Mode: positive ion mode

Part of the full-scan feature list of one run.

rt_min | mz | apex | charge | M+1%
15.84 | 641.585 | 7.0e1 | - | -
15.84 | 367.312 | 5.4e1 | - | -
15.84 | 619.452 | 5.3e1 | - | -
15.84 | 411.279 | 4.2e1 | - | -
15.85 | 659.534 | 8.4e1 | - | -
15.85 | 243.893 | 8.0e1 | - | -
15.85 | 469.352 | 6.4e1 | - | -
15.85 | 471.363 | 6.3e1 | - | -
15.85 | 415.313 | 5.7e1 | - | -
15.85 | 384.356 | 5.4e1 | - | -
15.86 | 575.531 | 1.6e2 | - | -
15.86 | 626.566 | 1.4e2 | - | -
15.86 | 638.656 | 1.4e2 | - | -
15.86 | 441.376 | 1.4e2 | - | -
15.86 | 635.610 | 1.1e2 | - | -
15.86 | 499.402 | 1.0e2 | - | -
15.86 | 443.341 | 1.0e2 | - | -
15.86 | 712.638 | 8.9e1 | - | -
15.86 | 680.676 | 8.9e1 | - | -
15.86 | 556.579 | 7.3e1 | - | -
15.86 | 717.571 | 5.5e1 | - | -
15.86 | 382.343 | 3.9e1 | - | -
15.86 | 519.473 | 1.6e2 | - | -
15.86 | 610.630 | 1.4e2 | - | -
15.86 | 445.332 | 1.3e2 | - | -
15.86 | 450.408 | 1.3e2 | - | -
15.86 | 543.461 | 1.3e2 | - | -
15.86 | 675.658 | 6.1e1 | - | -
15.86 | 584.626 | 5.3e1 | - | -
15.86 | 444.354 | 5.2e1 | - | -
15.86 | 730.555 | 5.0e1 | - | -
15.86 | 402.304 | 4.4e1 | - | -
15.86 | 703.690 | 4.2e1 | - | -
15.87 | 692.650 | 1.5e2 | - | -
15.87 | 410.360 | 1.4e2 | - | -
15.87 | 491.432 | 1.2e2 | - | -
15.87 | 515.439 | 1.1e2 | - | -
15.87 | 461.384 | 1.1e2 | - | -
15.87 | 513.409 | 8.4e1 | - | -
15.87 | 700.552 | 8.1e1 | - | -
15.87 | 528.555 | 7.2e1 | - | -
15.87 | 700.673 | 7.0e1 | - | -
15.87 | 223.996 | 6.9e1 | - | -
15.87 | 732.601 | 6.0e1 | - | -
15.87 | 653.682 | 5.4e1 | - | -
15.87 | 921.713 | 5.2e1 | - | -
15.87 | 511.399 | 4.9e1 | - | -
15.87 | 675.529 | 4.4e1 | - | -
15.88 | 617.570 | 1.4e2 | - | -
15.88 | 635.624 | 1.1e2 | - | -
15.88 | 459.357 | 8.9e1 | - | -
15.88 | 569.578 | 8.8e1 | - | -
15.88 | 583.603 | 8.4e1 | - | -
15.88 | 380.334 | 7.1e1 | - | -
15.88 | 597.611 | 6.4e1 | - | -
15.88 | 758.592 | 4.2e1 | - | -
15.89 | 503.430 | 1.3e2 | - | -
15.89 | 459.363 | 1.1e2 | - | -
15.89 | 746.574 | 8.9e1 | - | -
15.89 | 583.495 | 7.9e1 | - | -
15.89 | 704.691 | 7.0e1 | - | -
15.89 | 408.358 | 6.7e1 | - | -
15.90 | 662.646 | 1.5e2 | - | -
15.90 | 447.370 | 1.2e2 | - | -
15.90 | 684.599 | 1.2e2 | - | -
15.90 | 380.216 | 1.2e2 | - | -
15.90 | 363.274 | 1.0e2 | - | -
15.90 | 421.356 | 9.9e1 | - | -
15.90 | 365.293 | 7.3e1 | - | -
15.90 | 368.311 | 4.6e1 | - | -
15.91 | 561.519 | 1.7e2 | - | -
15.91 | 582.495 | 8.8e1 | - | -
15.91 | 353.292 | 7.8e1 | - | -
15.91 | 673.634 | 6.5e1 | - | -
15.91 | 407.348 | 6.4e1 | - | -
15.91 | 751.540 | 5.1e1 | - | -
15.91 | 351.278 | 5.0e1 | - | -
15.91 | 470.374 | 4.8e1 | - | -
15.91 | 432.353 | 4.6e1 | - | -
15.91 | 378.216 | 4.0e1 | - | -
15.91 | 575.539 | 1.6e2 | - | -
15.91 | 477.413 | 1.4e2 | - | -
15.91 | 643.567 | 1.1e2 | - | -
15.91 | 685.539 | 8.9e1 | - | -
15.91 | 382.210 | 8.5e1 | - | -
15.91 | 457.359 | 6.8e1 | - | -
15.91 | 533.382 | 6.3e1 | - | -
15.91 | 790.595 | 6.1e1 | - | -
15.91 | 653.663 | 5.4e1 | - | -
15.92 | 495.467 | 1.6e2 | - | -
15.92 | 498.401 | 1.2e2 | - | -
15.92 | 698.613 | 1.0e2 | - | -
15.92 | 597.500 | 9.4e1 | - | -
15.92 | 455.437 | 7.9e1 | - | -
15.92 | 675.647 | 7.2e1 | - | -
15.92 | 395.232 | 5.9e1 | - | -
15.92 | 341.288 | 5.6e1 | - | -
15.92 | 1118.390 | 4.2e1 | - | -
15.93 | 556.473 | 1.6e2 | - | -
15.93 | 545.475 | 1.3e2 | - | -
15.93 | 569.587 | 8.9e1 | - | -
15.93 | 639.547 | 7.1e1 | - | -
15.93 | 920.707 | 6.7e1 | - | -
15.93 | 284.917 | 5.9e1 | - | -
15.93 | 663.667 | 5.6e1 | - | -
15.93 | 483.370 | 5.6e1 | - | -
15.93 | 665.681 | 5.5e1 | - | -
15.94 | 601.538 | 1.6e2 | - | -
15.94 | 688.667 | 1.1e2 | - | -
15.94 | 515.432 | 1.0e2 | - | -
15.94 | 462.412 | 1.0e2 | - | -
15.94 | 514.428 | 9.0e1 | - | -
15.94 | 660.507 | 6.4e1 | - | -
15.94 | 689.678 | 5.6e1 | - | -
15.94 | 760.576 | 4.9e1 | - | -
15.94 | 724.666 | 4.7e1 | - | -
15.95 | 437.381 | 1.5e2 | - | -
15.95 | 674.646 | 1.1e2 | - | -
15.95 | 654.589 | 1.1e2 | - | -
15.95 | 627.549 | 1.0e2 | - | -
15.95 | 513.425 | 1.0e2 | - | -
15.95 | 704.704 | 7.1e1 | - | -
15.95 | 486.501 | 6.5e1 | - | -
15.95 | 659.631 | 6.5e1 | - | -
15.95 | 570.599 | 5.8e1 | - | -
15.95 | 431.341 | 5.2e1 | - | -
15.95 | 351.274 | 4.8e1 | - | -
15.96 | 660.639 | 1.6e2 | - | -
15.96 | 662.654 | 1.4e2 | - | -
15.96 | 487.389 | 1.4e2 | - | -
15.96 | 647.631 | 9.2e1 | - | -
15.96 | 353.296 | 7.9e1 | - | -
15.96 | 408.367 | 7.8e1 | - | -
15.96 | 575.422 | 7.3e1 | - | -
15.96 | 616.465 | 7.3e1 | - | -
15.96 | 243.889 | 7.0e1 | - | -
15.96 | 671.616 | 6.1e1 | - | -
15.96 | 142.997 | 4.4e1 | - | -
15.97 | 490.433 | 1.6e2 | - | -
15.97 | 571.487 | 1.5e2 | - | -
15.97 | 573.517 | 1.2e2 | - | -
15.97 | 690.685 | 9.8e1 | - | -
15.97 | 352.311 | 7.7e1 | - | -
15.97 | 273.172 | 6.1e1 | - | -
15.97 | 284.922 | 5.7e1 | - | -
15.97 | 703.676 | 5.6e1 | - | -
15.97 | 447.365 | 1.3e2 | - | -
15.97 | 436.386 | 1.2e2 | - | -
15.97 | 425.376 | 1.1e2 | - | -
15.97 | 678.686 | 1.1e2 | - | -
15.97 | 712.635 | 1.0e2 | - | -
15.97 | 367.316 | 7.1e1 | - | -
15.97 | 678.248 | 4.1e1 | - | -
15.98 | 555.574 | 1.2e2 | - | -
15.98 | 640.582 | 1.2e2 | - | -
15.98 | 462.402 | 1.1e2 | - | -
15.98 | 377.301 | 1.0e2 | - | -
15.98 | 460.377 | 9.4e1 | - | -
15.98 | 641.561 | 9.2e1 | - | -
15.98 | 485.492 | 5.8e1 | - | -
15.98 | 651.551 | 5.2e1 | - | -
15.98 | 341.293 | 4.7e1 | - | -
15.98 | 414.411 | 3.9e1 | - | -
15.99 | 559.505 | 1.3e2 | - | -
15.99 | 686.653 | 8.6e1 | - | -
15.99 | 682.611 | 7.9e1 | - | -
15.99 | 655.570 | 6.9e1 | - | -
15.99 | 393.322 | 6.2e1 | - | -
15.99 | 392.326 | 5.6e1 | - | -
16.00 | 628.571 | 1.7e2 | - | -
16.00 | 505.451 | 1.5e2 | - | -
16.00 | 585.505 | 1.1e2 | - | -
16.00 | 453.416 | 1.1e2 | - | -
16.00 | 690.676 | 9.9e1 | - | -
16.00 | 460.387 | 8.8e1 | - | -
16.00 | 365.296 | 8.0e1 | - | -
16.00 | 702.682 | 7.3e1 | - | -
16.00 | 597.610 | 7.2e1 | - | -
16.00 | 486.395 | 6.6e1 | - | -
16.00 | 714.686 | 5.5e1 | - | -
16.01 | 656.574 | 1.7e2 | - | -
16.01 | 587.524 | 1.5e2 | - | -
16.01 | 607.588 | 1.5e2 | - | -
16.01 | 543.461 | 1.1e2 | - | -
16.01 | 661.638 | 9.1e1 | - | -
16.01 | 726.648 | 8.3e1 | - | -
16.01 | 680.695 | 7.0e1 | - | -
16.01 | 412.387 | 6.6e1 | - | -
16.01 | 700.676 | 6.3e1 | - | -
16.01 | 313.246 | 5.4e1 | - | -
16.02 | 650.651 | 1.6e2 | 1 | 52
16.02 | 658.516 | 1.5e2 | - | -
16.02 | 435.371 | 1.3e2 | - | -
16.02 | 621.613 | 1.2e2 | - | -
16.02 | 379.306 | 1.2e2 | - | -
16.02 | 427.392 | 1.1e2 | - | -
16.02 | 627.557 | 8.8e1 | - | -
16.02 | 638.559 | 7.9e1 | - | -
16.02 | 282.284 | 7.1e1 | - | -
16.02 | 409.356 | 6.4e1 | - | -
